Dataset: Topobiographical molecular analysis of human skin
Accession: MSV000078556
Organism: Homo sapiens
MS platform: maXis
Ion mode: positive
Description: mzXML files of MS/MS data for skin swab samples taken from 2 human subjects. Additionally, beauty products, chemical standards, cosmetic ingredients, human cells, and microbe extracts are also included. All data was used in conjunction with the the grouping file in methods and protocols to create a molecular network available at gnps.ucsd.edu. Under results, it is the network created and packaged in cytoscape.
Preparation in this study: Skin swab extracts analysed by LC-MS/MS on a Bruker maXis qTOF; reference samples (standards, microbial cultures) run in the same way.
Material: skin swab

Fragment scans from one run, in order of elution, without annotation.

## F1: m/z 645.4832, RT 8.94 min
1. 149.058(7)
2. 174.157(11)
3. 175.133(11)
4. 192.114(7)
5. 202.095(7)
6. 231.197(10)
7. 249.153(6)
8. 255.237(7)
9. 269.727(7)
10. 337.105(8)
11. 439.313(6)
12. 472.349(6)
13. 558.772(6)
14. 560.400(7)
15. 597.953(10)
16. 601.446(9)
17. 608.596(7)
18. 611.425(100)
19. 611.921(77)
20. 612.132(7)
21. 612.427(24)
22. 612.930(19)
23. 625.411(6)
24. 625.911(8)
25. 636.464(6)
26. 637.485(12)
27. 638.811(9)
28. 639.149(6)
29. 642.484(22)
30. 642.832(10)
31. 642.981(11)
32. 643.159(10)
33. 643.834(6)
34. 643.948(6)

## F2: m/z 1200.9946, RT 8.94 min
1. 173.154(24)
2. 538.349(26)
3. 609.970(27)
4. 612.416(24)
5. 612.920(24)
6. 766.322(24)
7. 888.291(26)
8. 1128.976(27)
9. 1178.481(24)
10. 1195.805(26)
11. 1195.905(51)
12. 1196.913(81)
13. 1197.902(100)
14. 1198.767(27)
15. 1198.914(27)

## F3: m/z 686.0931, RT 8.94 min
1. 101.096(32)
2. 117.093(37)
3. 157.124(71)
4. 158.132(29)
5. 176.144(30)
6. 215.161(46)
7. 225.117(30)
8. 233.171(46)
9. 270.701(34)
10. 285.846(33)
11. 295.186(47)
12. 300.295(49)
13. 337.113(51)
14. 348.662(30)
15. 348.770(34)
16. 365.133(30)
17. 366.138(39)
18. 458.253(30)
19. 611.425(100)
20. 611.925(100)
21. 612.426(37)
22. 613.433(29)
23. 640.894(33)
24. 645.417(42)
25. 665.459(41)
26. 677.509(66)
27. 678.517(32)
28. 679.475(37)
29. 683.392(32)
30. 683.459(30)
31. 683.887(29)

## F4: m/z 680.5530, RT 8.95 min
1. 157.121(5)
2. 206.138(5)
3. 215.163(6)
4. 251.049(10)
5. 252.041(4)
6. 261.708(4)
7. 262.202(4)
8. 289.240(4)
9. 298.745(6)
10. 301.225(5)
11. 307.110(9)
12. 327.078(15)
13. 328.079(9)
14. 329.087(4)
15. 337.104(59)
16. 338.106(11)
17. 363.162(4)
18. 365.136(100)
19. 366.139(24)
20. 367.144(7)
21. 383.143(28)
22. 384.144(10)
23. 439.200(33)
24. 440.203(6)
25. 459.799(4)
26. 472.855(4)
27. 492.360(4)
28. 495.269(25)
29. 607.388(8)
30. 611.420(13)
31. 611.919(8)
32. 612.422(4)
33. 619.919(4)
34. 663.451(61)
35. 664.450(24)
36. 665.462(7)

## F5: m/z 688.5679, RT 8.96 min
1. 115.074(15)
2. 149.046(11)
3. 157.123(21)
4. 158.117(9)
5. 163.085(9)
6. 177.115(9)
7. 233.171(15)
8. 291.226(11)
9. 317.179(10)
10. 322.234(10)
11. 340.161(9)
12. 348.168(10)
13. 378.290(11)
14. 411.369(9)
15. 432.385(10)
16. 476.758(10)
17. 575.381(9)
18. 611.426(51)
19. 611.923(32)
20. 621.435(10)
21. 629.440(10)
22. 643.908(9)
23. 646.400(9)
24. 679.492(23)
25. 685.431(100)
26. 685.513(91)
27. 686.016(79)
28. 686.440(74)
29. 686.518(69)
30. 687.020(15)

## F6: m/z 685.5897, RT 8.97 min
1. 116.080(51)
2. 117.089(98)
3. 124.119(31)
4. 157.121(75)
5. 158.126(46)
6. 365.134(42)
7. 371.240(39)
8. 383.404(31)
9. 497.276(58)
10. 565.116(34)
11. 603.409(38)
12. 607.993(33)
13. 608.389(39)
14. 611.080(32)
15. 611.426(100)
16. 611.926(62)
17. 612.445(46)
18. 624.671(31)
19. 665.455(67)
20. 666.448(42)
21. 677.004(40)
22. 677.509(38)
23. 678.009(38)
24. 682.494(32)
25. 682.830(32)
26. 682.978(36)
27. 683.479(38)
28. 683.905(32)
29. 683.980(49)

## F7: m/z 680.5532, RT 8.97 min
1. 157.122(8)
2. 177.116(3)
3. 195.157(3)
4. 215.162(4)
5. 251.044(6)
6. 273.205(6)
7. 302.202(3)
8. 307.114(4)
9. 308.120(3)
10. 319.743(5)
11. 327.076(18)
12. 337.105(50)
13. 338.108(13)
14. 365.135(100)
15. 366.139(35)
16. 368.152(3)
17. 370.863(3)
18. 383.139(29)
19. 384.146(8)
20. 386.810(3)
21. 406.833(3)
22. 439.202(18)
23. 440.207(10)
24. 495.265(14)
25. 496.269(6)
26. 551.315(4)
27. 607.392(9)
28. 608.387(8)
29. 611.411(4)
30. 611.930(4)
31. 619.969(4)
32. 663.455(58)
33. 664.459(39)
34. 665.469(9)
35. 666.469(4)
36. 678.492(4)

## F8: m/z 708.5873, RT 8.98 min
1. 108.081(3)
2. 117.096(4)
3. 119.084(2)
4. 124.998(3)
5. 184.070(4)
6. 231.195(3)
7. 251.048(5)
8. 267.144(2)
9. 318.175(2)
10. 323.277(3)
11. 327.077(12)
12. 339.293(2)
13. 363.169(7)
14. 365.137(100)
15. 366.139(19)
16. 367.139(5)
17. 368.112(3)
18. 383.140(28)
19. 384.147(5)
20. 386.765(3)
21. 425.288(3)
22. 439.206(32)
23. 440.206(10)
24. 495.265(13)
25. 497.375(2)
26. 503.344(2)
27. 505.930(3)
28. 538.207(2)
29. 551.320(3)
30. 553.376(3)
31. 611.414(5)
32. 638.461(2)
33. 663.452(45)
34. 664.449(13)
35. 665.465(2)
36. 670.507(3)

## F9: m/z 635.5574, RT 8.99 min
1. 115.113(37)
2. 117.091(28)
3. 137.112(15)
4. 159.116(16)
5. 173.152(44)
6. 231.196(18)
7. 233.172(21)
8. 269.717(22)
9. 273.198(20)
10. 283.260(24)
11. 289.245(15)
12. 291.219(18)
13. 298.740(23)
14. 299.249(19)
15. 327.754(16)
16. 328.262(18)
17. 337.097(26)
18. 356.784(21)
19. 386.305(14)
20. 413.376(15)
21. 429.281(17)
22. 626.975(100)
23. 627.479(46)
24. 627.979(26)
25. 628.488(28)
26. 629.452(19)
27. 629.949(24)
28. 632.091(19)
29. 633.426(18)
30. 633.463(15)
31. 635.565(33)

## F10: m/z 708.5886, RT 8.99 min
1. 121.068(3)
2. 172.190(3)
3. 225.168(3)
4. 251.043(7)
5. 251.184(3)
6. 293.214(3)
7. 327.078(24)
8. 328.081(6)
9. 338.220(3)
10. 363.181(4)
11. 365.136(100)
12. 366.138(23)
13. 367.135(6)
14. 383.142(29)
15. 384.144(7)
16. 385.146(3)
17. 408.808(3)
18. 439.203(40)
19. 440.205(4)
20. 441.204(4)
21. 495.265(20)
22. 496.272(11)
23. 497.264(6)
24. 555.858(3)
25. 607.390(9)
26. 608.396(5)
27. 611.921(3)
28. 618.435(3)
29. 632.096(3)
30. 663.454(31)
31. 664.455(18)
32. 665.456(5)
33. 691.577(3)
34. 705.560(3)
35. 705.685(3)
36. 706.478(3)

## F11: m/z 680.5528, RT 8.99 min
1. 214.160(2)
2. 215.173(4)
3. 233.181(3)
4. 239.845(2)
5. 246.174(3)
6. 251.046(6)
7. 269.712(5)
8. 270.224(2)
9. 283.257(3)
10. 284.269(3)
11. 302.219(2)
12. 307.103(4)
13. 327.080(15)
14. 328.078(5)
15. 337.104(68)
16. 338.108(14)
17. 339.106(4)
18. 365.136(100)
19. 366.139(33)
20. 367.142(4)
21. 377.234(3)
22. 383.140(33)
23. 384.142(9)
24. 439.203(25)
25. 440.206(8)
26. 495.266(9)
27. 496.273(5)
28. 551.332(3)
29. 552.336(3)
30. 607.388(6)
31. 608.394(6)
32. 611.423(3)
33. 663.455(44)
34. 664.458(30)
35. 665.459(6)
36. 666.461(3)

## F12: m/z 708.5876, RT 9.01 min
1. 105.070(2)
2. 111.112(3)
3. 141.112(4)
4. 165.110(2)
5. 200.129(2)
6. 241.193(3)
7. 243.179(2)
8. 254.240(2)
9. 295.104(2)
10. 316.348(3)
11. 327.078(9)
12. 328.078(2)
13. 363.172(4)
14. 365.135(100)
15. 365.203(2)
16. 366.137(30)
17. 367.141(6)
18. 383.141(20)
19. 384.141(5)
20. 439.146(3)
21. 439.202(23)
22. 440.208(6)
23. 449.422(2)
24. 490.368(2)
25. 495.269(19)
26. 495.493(2)
27. 496.273(5)
28. 551.332(3)
29. 607.402(8)
30. 612.432(2)
31. 644.357(2)
32. 663.454(26)
33. 664.465(18)
34. 665.461(7)
35. 685.994(3)
36. 705.490(3)

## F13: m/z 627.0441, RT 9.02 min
1. 115.113(51)
2. 117.092(25)
3. 159.135(12)
4. 173.151(85)
5. 174.155(11)
6. 175.134(16)
7. 185.137(15)
8. 231.194(48)
9. 251.187(15)
10. 269.720(33)
11. 270.713(23)
12. 272.196(31)
13. 301.724(14)
14. 327.759(16)
15. 328.264(15)
16. 328.763(15)
17. 347.275(14)
18. 349.256(14)
19. 356.779(23)
20. 385.800(19)
21. 429.286(17)
22. 473.863(11)
23. 530.898(15)
24. 597.970(23)
25. 619.123(15)
26. 619.441(16)
27. 619.783(25)
28. 620.131(14)
29. 621.454(23)
30. 623.474(25)
31. 624.144(26)
32. 624.802(85)
33. 625.132(100)
34. 625.463(36)

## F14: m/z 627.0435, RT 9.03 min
1. 115.110(43)
2. 117.091(22)
3. 173.154(100)
4. 174.152(16)
5. 175.134(11)
6. 214.156(18)
7. 231.195(46)
8. 232.193(11)
9. 233.174(38)
10. 243.170(11)
11. 269.717(29)
12. 272.196(19)
13. 283.260(13)
14. 289.235(17)
15. 291.215(21)
16. 298.740(43)
17. 301.216(24)
18. 308.246(14)
19. 327.757(24)
20. 330.237(11)
21. 349.259(11)
22. 356.777(11)
23. 365.779(11)
24. 385.809(11)
25. 617.804(11)
26. 619.121(17)
27. 623.480(11)
28. 623.814(12)
29. 624.129(12)
30. 624.542(11)
31. 624.795(41)
32. 625.133(46)
33. 625.464(28)

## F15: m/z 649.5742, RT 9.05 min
1. 116.112(2)
2. 271.133(2)
3. 337.105(100)
4. 338.107(15)
5. 339.107(5)
6. 626.969(2)
7. 640.987(3)
8. 645.789(2)
9. 645.953(7)
10. 646.452(4)
11. 646.955(3)
12. 647.471(5)

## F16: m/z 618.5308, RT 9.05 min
1. 115.110(35)
2. 117.090(25)
3. 157.122(10)
4. 159.135(16)
5. 173.154(100)
6. 174.140(11)
7. 174.156(14)
8. 175.134(41)
9. 231.195(52)
10. 232.197(11)
11. 233.177(40)
12. 240.184(9)
13. 270.204(9)
14. 272.195(17)
15. 289.237(23)
16. 291.215(20)
17. 298.741(20)
18. 314.282(9)
19. 320.733(9)
20. 330.907(9)
21. 347.277(10)
22. 349.262(18)
23. 365.140(23)
24. 407.299(17)
25. 408.308(13)
26. 465.329(17)
27. 598.207(9)
28. 608.922(11)
29. 611.974(9)
30. 615.488(10)
31. 616.930(14)

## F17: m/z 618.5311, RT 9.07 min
1. 115.076(11)
2. 115.112(29)
3. 117.091(51)
4. 118.094(10)
5. 157.117(9)
6. 159.138(11)
7. 173.154(100)
8. 174.156(16)
9. 175.132(67)
10. 176.139(12)
11. 189.143(9)
12. 231.195(58)
13. 232.197(21)
14. 233.173(72)
15. 234.179(17)
16. 262.202(13)
17. 289.240(33)
18. 291.213(22)
19. 303.112(12)
20. 337.096(12)
21. 349.262(27)
22. 367.269(10)
23. 407.297(26)
24. 408.306(10)
25. 425.319(10)
26. 465.342(31)
27. 523.380(10)
28. 524.376(19)
29. 541.404(10)
30. 581.428(20)

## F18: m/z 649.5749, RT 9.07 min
1. 115.109(9)
2. 117.091(8)
3. 173.152(8)
4. 174.157(5)
5. 175.136(7)
6. 231.200(3)
7. 249.203(3)
8. 251.170(3)
9. 271.123(3)
10. 289.735(2)
11. 308.127(3)
12. 337.105(100)
13. 338.107(23)
14. 339.114(4)
15. 365.134(3)
16. 370.791(3)
17. 626.986(5)
18. 637.945(5)
19. 638.964(3)
20. 640.992(13)
21. 641.490(6)
22. 641.986(3)
23. 645.957(14)
24. 646.454(25)
25. 646.955(24)
26. 647.462(19)
27. 647.763(4)
28. 647.950(4)

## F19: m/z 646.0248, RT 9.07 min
1. 115.113(47)
2. 117.089(19)
3. 173.154(89)
4. 175.130(19)
5. 233.178(22)
6. 251.164(26)
7. 280.181(19)
8. 289.243(18)
9. 337.103(100)
10. 637.129(25)
11. 637.438(32)
12. 637.945(43)
13. 638.454(22)
14. 640.994(20)
15. 641.491(19)
16. 642.453(73)
17. 642.817(23)
18. 642.945(32)
19. 643.159(45)
20. 643.216(20)
21. 644.146(54)
22. 644.479(53)

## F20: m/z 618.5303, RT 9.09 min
1. 115.076(9)
2. 115.111(30)
3. 117.091(34)
4. 159.137(14)
5. 173.154(100)
6. 174.157(18)
7. 175.133(51)
8. 176.140(11)
9. 189.153(5)
10. 231.162(8)
11. 231.194(52)
12. 232.197(14)
13. 233.174(35)
14. 234.191(6)
15. 249.197(6)
16. 261.205(13)
17. 289.237(10)
18. 291.216(32)
19. 291.715(6)
20. 292.220(10)
21. 309.233(8)
22. 347.279(8)
23. 349.257(29)
24. 350.260(9)
25. 407.304(27)
26. 465.342(25)
27. 483.360(7)
28. 503.866(6)
29. 523.378(12)
30. 524.383(7)
31. 581.428(9)
32. 582.438(6)
33. 599.450(8)
34. 616.963(5)

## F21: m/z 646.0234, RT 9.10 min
1. 115.111(29)
2. 117.092(39)
3. 173.154(61)
4. 231.196(20)
5. 233.177(25)
6. 271.132(18)
7. 280.689(17)
8. 337.104(32)
9. 503.301(19)
10. 599.317(16)
11. 637.440(67)
12. 637.934(19)
13. 638.443(19)
14. 638.796(19)
15. 638.940(16)
16. 640.985(45)
17. 641.484(16)
18. 641.948(26)
19. 642.449(100)
20. 642.956(48)
21. 643.477(22)
22. 644.142(45)
23. 644.478(36)

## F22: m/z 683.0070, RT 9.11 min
1. 106.069(8)
2. 175.129(8)
3. 191.032(7)
4. 200.146(9)
5. 219.038(9)
6. 231.159(7)
7. 249.049(8)
8. 309.279(11)
9. 329.700(9)
10. 337.104(47)
11. 338.108(36)
12. 339.110(10)
13. 352.268(8)
14. 365.136(82)
15. 366.137(45)
16. 367.135(14)
17. 382.252(8)
18. 406.323(7)
19. 495.257(14)
20. 496.404(7)
21. 542.340(9)
22. 546.898(8)
23. 568.439(8)
24. 626.480(9)
25. 640.445(100)
26. 640.946(60)
27. 641.447(34)
28. 641.956(19)
29. 648.434(8)
30. 657.906(10)
31. 666.944(9)
32. 679.816(8)
33. 680.583(8)
34. 681.001(11)
35. 681.195(15)

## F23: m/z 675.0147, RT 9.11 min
1. 166.093(6)
2. 173.161(5)
3. 191.024(5)
4. 201.157(5)
5. 247.054(5)
6. 283.263(13)
7. 333.171(6)
8. 337.105(48)
9. 338.106(5)
10. 347.216(6)
11. 365.136(100)
12. 366.144(9)
13. 387.291(5)
14. 426.243(5)
15. 531.553(5)
16. 626.989(5)
17. 627.484(9)
18. 627.982(7)
19. 629.450(5)
20. 630.468(5)
21. 630.972(5)
22. 640.446(91)
23. 640.947(80)
24. 641.116(5)
25. 641.442(63)
26. 641.952(13)
27. 642.445(5)
28. 648.930(5)
29. 654.940(12)
30. 655.450(6)
31. 666.010(5)
32. 671.513(7)
33. 672.001(5)
34. 672.493(8)
35. 673.437(6)
36. 673.488(21)

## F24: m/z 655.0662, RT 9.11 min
1. 115.113(7)
2. 117.089(9)
3. 173.153(8)
4. 231.195(10)
5. 256.910(4)
6. 278.725(4)
7. 322.256(5)
8. 328.759(4)
9. 337.105(23)
10. 338.109(19)
11. 357.794(4)
12. 423.199(5)
13. 626.971(14)
14. 627.475(12)
15. 627.976(4)
16. 628.472(5)
17. 629.453(8)
18. 629.962(7)
19. 630.493(4)
20. 638.459(4)
21. 645.073(4)
22. 651.001(5)
23. 651.515(6)
24. 651.980(100)
25. 652.118(4)
26. 652.330(4)
27. 652.483(92)
28. 652.981(63)
29. 653.490(22)

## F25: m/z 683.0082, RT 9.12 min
1. 173.154(8)
2. 202.027(5)
3. 243.100(10)
4. 272.208(6)
5. 299.199(5)
6. 337.104(54)
7. 338.103(7)
8. 365.133(80)
9. 366.139(43)
10. 367.145(11)
11. 402.018(6)
12. 446.279(7)
13. 531.415(5)
14. 591.376(5)
15. 627.989(6)
16. 629.979(6)
17. 640.444(100)
18. 640.951(36)
19. 641.450(30)
20. 641.956(9)
21. 642.445(7)
22. 645.129(6)
23. 648.427(10)
24. 648.941(5)
25. 651.953(5)
26. 656.937(8)
27. 657.422(9)
28. 658.928(10)
29. 663.478(5)
30. 664.666(6)
31. 675.838(6)
32. 679.912(9)
33. 680.486(7)
34. 680.907(9)
35. 681.208(5)
36. 681.491(6)

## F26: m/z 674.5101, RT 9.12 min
1. 184.079(5)
2. 202.126(5)
3. 211.122(5)
4. 254.129(5)
5. 261.153(5)
6. 283.264(8)
7. 294.226(5)
8. 337.105(21)
9. 362.900(5)
10. 363.863(6)
11. 365.137(33)
12. 414.281(5)
13. 445.338(5)
14. 534.463(5)
15. 597.328(5)
16. 627.497(6)
17. 629.934(5)
18. 635.464(10)
19. 639.450(9)
20. 640.185(5)
21. 640.443(92)
22. 640.948(100)
23. 641.447(25)
24. 641.644(6)
25. 641.954(12)
26. 642.448(7)
27. 642.758(5)
28. 648.422(6)
29. 648.947(5)
30. 649.424(11)
31. 654.429(5)
32. 654.938(7)
33. 655.442(8)
34. 655.947(5)
35. 671.913(6)
36. 672.181(6)

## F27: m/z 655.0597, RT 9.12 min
1. 115.111(6)
2. 117.089(6)
3. 153.095(3)
4. 173.152(9)
5. 177.164(4)
6. 243.175(4)
7. 298.733(4)
8. 301.204(4)
9. 309.273(4)
10. 319.691(3)
11. 337.105(32)
12. 338.108(17)
13. 339.112(5)
14. 586.045(4)
15. 593.902(3)
16. 626.970(17)
17. 627.469(13)
18. 627.975(8)
19. 628.483(3)
20. 629.456(11)
21. 629.957(8)
22. 647.631(4)
23. 651.517(4)
24. 651.982(100)
25. 652.112(3)
26. 652.482(98)
27. 652.857(3)
28. 652.983(65)
29. 653.163(3)
30. 653.214(3)
31. 653.402(4)
32. 653.486(19)

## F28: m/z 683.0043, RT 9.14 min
1. 122.079(4)
2. 233.177(4)
3. 269.724(5)
4. 277.210(5)
5. 292.827(5)
6. 337.102(48)
7. 338.109(15)
8. 339.108(12)
9. 344.153(5)
10. 365.136(100)
11. 366.139(89)
12. 367.141(8)
13. 368.147(5)
14. 570.365(5)
15. 599.342(4)
16. 629.435(4)
17. 639.959(6)
18. 640.444(91)
19. 640.951(67)
20. 641.448(38)
21. 641.947(11)
22. 642.450(6)
23. 648.930(14)
24. 649.422(5)
25. 657.409(10)
26. 657.911(8)
27. 658.431(6)
28. 658.923(10)
29. 659.908(5)
30. 663.450(6)
31. 664.453(5)
32. 677.185(4)
33. 677.822(7)
34. 680.937(6)
35. 681.001(5)
36. 681.409(8)

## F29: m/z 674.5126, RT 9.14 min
1. 133.089(4)
2. 164.075(4)
3. 173.156(4)
4. 174.160(4)
5. 194.023(4)
6. 228.937(3)
7. 260.158(4)
8. 265.133(4)
9. 283.264(4)
10. 283.294(4)
11. 313.307(4)
12. 337.102(22)
13. 338.111(6)
14. 342.744(4)
15. 365.137(34)
16. 412.055(4)
17. 589.420(4)
18. 626.974(4)
19. 627.043(4)
20. 638.185(4)
21. 638.933(4)
22. 640.376(4)
23. 640.445(100)
24. 640.593(4)
25. 640.872(8)
26. 640.949(50)
27. 641.445(38)
28. 641.942(11)
29. 642.472(4)
30. 642.952(4)
31. 648.431(6)
32. 654.929(6)
33. 655.442(11)
34. 660.102(4)
35. 666.241(4)
36. 671.484(6)

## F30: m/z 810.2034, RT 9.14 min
1. 99.085(16)
2. 115.110(51)
3. 117.090(28)
4. 166.100(16)
5. 173.152(45)
6. 184.073(30)
7. 185.137(17)
8. 214.055(18)
9. 214.157(19)
10. 223.171(18)
11. 249.209(18)
12. 268.126(20)
13. 284.267(20)
14. 289.240(16)
15. 365.134(45)
16. 383.271(16)
17. 424.362(16)
18. 560.918(16)
19. 640.448(100)
20. 640.948(59)
21. 641.457(27)
22. 641.972(18)
23. 648.938(17)
24. 649.434(26)
25. 668.974(16)
26. 676.627(18)
27. 683.423(30)
28. 683.935(18)
29. 685.448(16)
30. 758.965(16)
31. 770.461(18)
32. 785.879(18)
33. 789.819(19)
34. 802.593(19)
35. 807.563(24)
36. 808.400(16)
